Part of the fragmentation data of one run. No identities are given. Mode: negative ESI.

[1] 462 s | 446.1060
m/e:
78.960, 96.971, 154.975, 178.886, 180.989, 202.081, 225.017, 226.038, 243.022, 282.032, 285.036, 300.039, 300.063, 345.057
I(rel):
260, 168, 58, 44, 73, 29, 1000, 29, 116, 73, 44, 58, 44, 101

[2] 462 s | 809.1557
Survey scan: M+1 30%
m/e:
215.067, 249.052, 272.083, 272.955, 304.066, 306.076, 384.967, 384.975, 402.989, 463.176, 485.100, 526.096, 554.108, 809.157
I(rel):
29, 14, 14, 14, 29, 39, 14, 29, 29, 14, 14, 14, 14, 1000

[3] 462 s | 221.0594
m/e:
59.014, 78.958, 120.011, 134.022
I(rel):
250, 1000, 250, 250

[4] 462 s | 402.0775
m/e:
78.959, 96.972, 111.023, 128.036, 158.929, 168.995, 178.888, 180.880, 180.893, 198.911, 222.994, 272.955, 300.049, 402.075
I(rel):
1000, 263, 263, 105, 344, 105, 105, 211, 105, 105, 105, 211, 158, 577

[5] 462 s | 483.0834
m/e:
78.954, 96.966, 100.040, 128.036, 143.043, 158.932, 160.008, 178.017, 179.042, 272.083, 286.050, 300.061, 304.064, 313.045
I(rel):
178, 178, 268, 178, 178, 178, 178, 357, 178, 357, 268, 268, 1000, 268

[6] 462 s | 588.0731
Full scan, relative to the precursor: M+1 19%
m/e:
78.960, 150.044, 158.922, 211.000, 272.955, 281.112, 304.986, 344.040, 362.047, 396.138, 424.005, 442.016, 443.015, 588.067
I(rel):
45, 16, 36, 11, 11, 11, 58, 147, 139, 11, 167, 534, 17, 1000

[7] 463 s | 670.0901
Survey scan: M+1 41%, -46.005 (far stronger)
m/e:
78.958, 300.046, 304.064, 323.031, 346.058, 347.023, 347.054, 426.036, 463.996, 610.056, 625.025, 643.058, 652.065, 661.056
I(rel):
70, 176, 70, 1000, 339, 70, 141, 70, 70, 70, 70, 106, 70, 106

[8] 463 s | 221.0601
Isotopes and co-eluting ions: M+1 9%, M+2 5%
m/e:
78.962, 120.008
I(rel):
1000, 250

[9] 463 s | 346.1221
m/e:
78.958, 88.041, 96.969, 102.060, 128.033, 134.048, 138.977, 150.978, 199.070
I(rel):
1000, 35, 420, 25, 148, 188, 25, 32, 50

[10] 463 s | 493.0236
m/e:
59.011, 78.962, 96.969, 128.038, 134.050, 168.991, 210.998, 226.025, 280.022, 282.041, 300.041, 301.060, 323.026, 324.042
I(rel):
40, 313, 120, 80, 80, 444, 120, 80, 80, 80, 1000, 80, 917, 80

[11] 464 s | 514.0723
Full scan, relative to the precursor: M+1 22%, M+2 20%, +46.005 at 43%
m/e:
96.969, 105.999, 128.038, 143.048, 175.022, 197.055, 254.078, 272.089, 300.046, 304.059, 323.018, 338.051, 503.130, 503.149
I(rel):
55, 55, 73, 114, 73, 55, 134, 1000, 92, 661, 55, 117, 154, 73

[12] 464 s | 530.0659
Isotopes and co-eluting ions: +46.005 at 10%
m/e:
78.959, 96.971, 143.046, 199.000, 211.010, 229.010, 272.092, 300.046, 304.061, 316.043
I(rel):
54, 68, 25, 41, 25, 64, 54, 1000, 33, 25

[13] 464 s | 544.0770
m/e:
78.963, 96.971, 199.000, 241.011, 243.024, 243.035, 272.082, 282.034, 300.049, 301.055, 320.983, 338.984, 339.003, 429.203
I(rel):
55, 69, 55, 199, 28, 42, 28, 69, 1000, 42, 42, 83, 42, 42

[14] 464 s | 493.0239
m/e:
78.960, 96.973, 150.978, 168.985, 198.995, 211.002, 280.018, 300.046, 301.035, 302.048, 323.026, 324.027, 457.000
I(rel):
326, 272, 37, 208, 37, 110, 37, 810, 73, 37, 1000, 110, 37

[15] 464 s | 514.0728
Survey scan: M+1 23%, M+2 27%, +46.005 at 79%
m/e:
128.038, 143.048, 160.011, 168.994, 175.015, 179.046, 197.051, 226.080, 254.076, 272.089, 300.051, 304.064, 323.023, 338.056
I(rel):
157, 437, 59, 59, 79, 79, 79, 98, 182, 1000, 98, 636, 98, 259

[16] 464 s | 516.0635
m/e:
78.960, 96.968, 128.036, 143.045, 168.985, 210.084, 254.078, 271.997, 272.087, 300.041, 304.056, 306.061, 346.058, 354.060
I(rel):
281, 112, 281, 281, 281, 168, 225, 168, 1000, 168, 675, 168, 344, 168

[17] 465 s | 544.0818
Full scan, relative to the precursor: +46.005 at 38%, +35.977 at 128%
m/e:
78.959, 96.969, 158.922, 198.997, 241.007, 282.036, 300.044, 304.059, 320.971, 323.016, 338.990, 526.086, 526.137
I(rel):
90, 54, 36, 54, 147, 54, 1000, 36, 54, 36, 54, 36, 36

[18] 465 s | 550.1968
m/e:
78.963, 113.033, 113.042, 154.018, 154.055, 198.036, 213.095, 243.033, 333.142, 346.050, 368.126, 412.154, 488.153, 532.175
I(rel):
304, 304, 304, 304, 304, 457, 609, 609, 457, 609, 457, 457, 609, 1000

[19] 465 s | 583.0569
m/e:
78.963, 96.968, 158.924, 213.101, 259.016, 282.060, 300.049, 301.055, 306.064, 323.023, 324.044, 346.058, 360.965, 380.015
I(rel):
67, 428, 67, 45, 360, 45, 167, 45, 45, 1000, 45, 45, 90, 67

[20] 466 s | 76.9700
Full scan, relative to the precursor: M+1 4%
m/e:
59.973, 76.972
I(rel):
1000, 750

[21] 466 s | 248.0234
m/e:
74.026, 78.958, 82.063, 85.029, 87.011, 100.039, 111.000, 123.055, 126.058, 140.052, 151.983
I(rel):
81, 121, 1000, 40, 81, 161, 40, 40, 121, 40, 40

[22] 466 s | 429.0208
m/e:
73.028, 78.962, 96.972, 111.018, 128.025, 128.039, 134.047, 150.983, 160.932, 168.993, 174.935, 241.009, 241.022, 259.018
I(rel):
37, 296, 1000, 37, 37, 37, 37, 111, 74, 409, 74, 74, 74, 263

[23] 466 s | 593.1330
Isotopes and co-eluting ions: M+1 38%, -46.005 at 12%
m/e:
113.038, 115.002, 132.031, 185.059, 196.066, 196.074, 213.099, 229.046, 300.049, 334.120, 383.114, 415.095, 417.107, 449.143
I(rel):
1000, 215, 430, 215, 215, 358, 542, 631, 215, 358, 287, 456, 882, 836

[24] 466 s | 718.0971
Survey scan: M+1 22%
m/e:
96.968, 128.033, 155.045, 337.042, 346.039, 346.058, 371.043, 372.045, 415.095, 417.104, 426.021, 449.149, 498.028, 498.047
I(rel):
51, 51, 51, 101, 101, 152, 1000, 101, 101, 101, 101, 101, 101, 152

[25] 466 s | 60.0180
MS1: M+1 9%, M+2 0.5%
m/e:
60.019
I(rel):
1000

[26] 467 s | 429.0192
m/e:
59.014, 74.022, 78.962, 80.963, 96.973, 101.026, 128.041, 135.049, 143.040, 150.980, 158.929, 168.991, 179.044, 259.022
I(rel):
32, 32, 801, 32, 1000, 32, 64, 32, 64, 96, 32, 977, 32, 221

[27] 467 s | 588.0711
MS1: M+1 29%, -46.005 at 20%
m/e:
96.966, 158.925, 241.020, 259.016, 281.112, 304.988, 323.031, 329.016, 344.037, 362.039, 423.994, 442.010, 443.021, 588.066
I(rel):
241, 96, 96, 192, 96, 192, 96, 96, 241, 144, 144, 698, 144, 1000

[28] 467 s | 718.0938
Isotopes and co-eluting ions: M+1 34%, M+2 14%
m/e:
150.983, 259.018, 300.046, 312.051, 346.052, 371.035, 408.022, 417.127, 467.179, 498.019, 498.037, 588.066, 659.110, 718.088
I(rel):
35, 35, 35, 52, 70, 257, 35, 35, 35, 35, 52, 35, 70, 1000

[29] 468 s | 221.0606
m/e:
62.963, 78.959, 134.024
I(rel):
36, 1000, 36

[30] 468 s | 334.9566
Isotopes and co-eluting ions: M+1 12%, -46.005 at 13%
m/e:
78.960, 166.975
I(rel):
1000, 96

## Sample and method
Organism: Homo sapiens
Mass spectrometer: ABI Sciex 6600 TripleTOF
Material: Cultured cells
Genotype: wild type
Strain: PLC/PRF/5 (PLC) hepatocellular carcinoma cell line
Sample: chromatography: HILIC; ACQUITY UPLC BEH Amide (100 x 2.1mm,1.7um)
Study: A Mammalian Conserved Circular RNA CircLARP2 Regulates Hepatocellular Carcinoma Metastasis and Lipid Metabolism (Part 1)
